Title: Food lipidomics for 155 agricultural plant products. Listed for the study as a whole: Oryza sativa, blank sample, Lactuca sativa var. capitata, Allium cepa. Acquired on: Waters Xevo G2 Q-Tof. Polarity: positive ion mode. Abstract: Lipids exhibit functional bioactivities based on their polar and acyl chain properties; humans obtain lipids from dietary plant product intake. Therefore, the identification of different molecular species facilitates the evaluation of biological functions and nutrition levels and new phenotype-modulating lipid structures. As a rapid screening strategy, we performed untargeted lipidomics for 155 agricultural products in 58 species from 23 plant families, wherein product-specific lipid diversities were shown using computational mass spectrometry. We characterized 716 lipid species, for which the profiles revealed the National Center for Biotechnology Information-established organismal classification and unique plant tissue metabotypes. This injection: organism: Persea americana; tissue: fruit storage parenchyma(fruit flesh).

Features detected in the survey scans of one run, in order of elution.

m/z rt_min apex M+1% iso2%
748.572 3.38 4.3e2 - -
460.396 3.38 4.2e2 - -
319.264 3.39 3.4e3 31 -
147.932 3.39 2.0e3 - -
190.959 3.39 1.4e3 - -
765.559 3.39 8.3e2 - -
339.288 3.39 6.9e2 - -
142.938 3.39 6.4e2 - -
760.530 3.39 5.9e2 - -
384.349 3.39 5.9e2 - -
379.287 3.39 5.8e2 - -
771.536 3.39 5.4e2 - -
203.180 3.39 4.3e2 - -
324.292 3.39 4.0e2 - -
591.401 3.40 3.4e3 35 -
426.356 3.40 2.5e3 - -
427.368 3.40 1.1e3 - -
671.466 3.40 7.1e2 - -
436.341 3.41 8.2e2 - -
974.642 3.41 8.1e2 - -
616.493 3.41 4.9e2 - -
449.338 3.41 4.5e2 - -
768.594 3.43 8.1e2 - -
277.253 3.43 7.7e2 - -
692.551 3.45 1.8e3 - -
762.544 3.45 1.5e3 - -
398.328 3.45 1.4e3 - -
808.586 3.45 1.3e3 - -
673.537 3.45 1.2e3 - -
810.582 3.45 8.3e2 - -
767.578 3.45 7.2e2 - -
615.408 3.45 6.1e2 - -
609.420 3.45 5.8e2 - -
714.517 3.45 4.2e2 - -
642.520 3.48 1.7e3 - -
774.556 3.48 1.7e3 - -
792.577 3.48 1.6e3 - -
782.572 3.48 9.2e2 - -
691.532 3.48 8.4e2 - -
673.382 3.48 7.4e2 - -
305.286 3.48 5.2e2 - -
638.504 3.48 5.0e2 - -
450.356 3.51 1.6e3 29 -
802.586 3.51 9.5e2 - -
723.560 3.51 6.2e2 61 -
711.528 3.51 6.0e2 - -
714.490 3.51 5.7e2 - -
624.508 3.51 4.9e2 - -
128.110 3.51 4.3e2 - -
226.187 3.51 3.9e2 - -
405.305 3.51 3.8e2 - -
818.585 3.53 3.0e3 - -
478.378 3.53 1.7e3 - -
670.453 3.53 1.1e3 - -
711.484 3.53 8.0e2 - -
635.436 3.53 6.3e2 - -
826.611 3.53 6.2e2 - -
752.513 3.53 5.8e2 - -
634.422 3.53 4.9e2 - -
819.598 3.53 1.4e3 29 -
764.560 3.53 1.2e3 - -
464.368 3.53 7.5e2 - -
731.569 3.53 4.6e2 - -
457.272 3.53 4.6e2 - -
251.187 3.53 3.9e2 - -
441.297 3.55 2.2e3 25 -
755.537 3.55 2.0e3 - -
477.366 3.55 1.9e3 - -
478.386 3.55 1.8e3 - -
697.539 3.55 1.4e3 53 -
275.167 3.55 1.3e3 - -
305.283 3.55 9.4e2 - -
667.526 3.55 8.3e2 - -
664.518 3.55 8.2e2 - -
722.543 3.55 8.1e2 - -
716.565 3.55 6.9e2 - -
690.540 3.55 6.8e2 - -
637.516 3.55 5.1e2 - -
816.591 3.55 4.1e2 - -
647.505 3.55 4.1e2 - -
855.636 3.55 3.3e2 - -
732.511 3.55 3.2e2 - -
760.543 3.57 1.8e3 - -
715.537 3.57 1.7e3 - -
619.507 3.57 1.7e3 - -
716.551 3.57 1.3e3 - -
275.165 3.57 8.7e2 - -
597.219 3.57 7.0e2 - -
774.586 3.57 5.8e2 - -
744.555 3.57 5.5e2 - -
733.540 3.57 5.2e2 - -
167.037 3.57 5.1e2 - -
648.503 3.57 5.1e2 - -
479.380 3.57 4.9e2 - -
116.108 3.57 4.5e2 - -
712.467 3.57 4.5e2 - -
642.549 3.57 4.1e2 - -
416.373 3.59 3.6e3 27 -
800.577 3.59 3.1e3 65 20
618.504 3.59 2.5e3 - -
740.519 3.59 2.5e3 55 -
659.422 3.59 1.8e3 43 -
706.565 3.59 1.7e3 - -
669.543 3.59 1.5e3 - -
802.606 3.59 9.2e2 - -
706.534 3.59 9.1e2 - -
279.157 3.59 6.5e2 - -
752.576 3.59 6.5e2 - -
643.530 3.59 6.0e2 - -
657.505 3.59 5.5e2 - -
309.237 3.59 4.5e2 - -
103.114 3.59 4.2e2 - -
785.572 3.59 3.8e2 - -
778.535 3.62 2.1e3 - -
736.518 3.62 1.6e3 - -
633.409 3.62 1.1e3 - -
723.547 3.62 6.9e2 - -
700.553 3.62 6.5e2 - -
778.577 3.62 6.5e2 - -
625.509 3.62 4.7e2 - -
833.516 3.64 3.0e3 - -
722.558 3.64 1.3e3 - -
355.280 3.64 1.0e3 - -
769.510 3.64 1.0e3 - -
293.176 3.64 7.6e2 - -
736.562 3.64 7.5e2 - -
813.585 3.64 7.4e2 - -
768.608 3.64 7.4e2 - -
790.632 3.64 6.3e2 - -
760.506 3.64 5.9e2 - -
805.615 3.64 5.9e2 - -
689.523 3.64 5.4e2 - -
449.330 3.64 4.0e2 - -
433.329 3.67 3.2e3 37 -
753.524 3.67 2.7e3 - -
640.509 3.67 2.7e3 - -
713.532 3.67 2.5e3 - -
789.599 3.67 2.0e3 - -
763.571 3.67 2.0e3 - -
147.932 3.67 1.9e3 - -
315.231 3.67 1.3e3 - -
427.357 3.67 8.3e2 - -
283.243 3.67 7.2e2 - -
589.482 3.69 1.6e3 21 -
233.154 3.69 1.3e3 - -
719.550 3.69 1.1e3 - -
720.552 3.69 9.7e2 - -
776.582 3.70 2.7e3 - -
709.585 3.70 2.5e3 - -
710.578 3.70 1.7e3 - -
777.570 3.70 1.7e3 - -
566.418 3.70 8.5e2 - -
537.430 3.70 8.3e2 - -
299.236 3.70 8.2e2 - -
255.198 3.70 7.9e2 - -
734.567 3.70 6.3e2 - -
738.591 3.70 5.8e2 - -
765.574 3.70 5.6e2 - -
727.528 3.70 5.6e2 - -
393.260 3.70 5.2e2 - -
737.543 3.70 4.7e2 - -
229.201 3.70 3.6e2 - -
694.538 3.70 3.3e2 - -
716.520 3.73 9.5e2 - -
776.608 3.73 7.2e2 - -
794.613 3.73 6.1e2 - -
478.383 3.73 5.8e2 - -
690.508 3.73 4.9e2 - -
195.139 3.75 4.0e3 - -
170.130 3.75 2.3e3 - -
615.507 3.75 1.8e3 53 -
395.279 3.75 1.7e3 41 -
335.261 3.75 1.5e3 - -
691.552 3.75 1.2e3 - -
426.303 3.75 1.1e3 - -
765.607 3.75 9.8e2 - -
676.490 3.75 8.0e2 - -
772.528 3.75 7.9e2 - -
177.130 3.75 7.3e2 - -
377.272 3.75 6.6e2 - -
609.496 3.75 5.6e2 - -
190.967 3.75 3.7e2 - -
666.534 3.76 3.6e3 37 -
850.595 3.76 2.1e3 - -
793.623 3.76 1.6e3 - -
804.601 3.76 1.4e3 - -
398.325 3.76 1.4e3 - -
304.273 3.76 1.3e3 - -
666.507 3.76 1.3e3 - -
728.539 3.76 7.7e2 - -
380.286 3.76 6.4e2 - -
695.516 3.76 4.3e2 - -
219.176 3.76 3.6e2 - -
712.494 3.77 3.3e3 - -
743.534 3.77 2.4e3 - -
301.253 3.77 1.6e3 - -
188.961 3.77 1.3e3 - -
318.253 3.77 1.1e3 - -
670.552 3.77 8.6e2 - -
295.263 3.77 5.4e2 - -
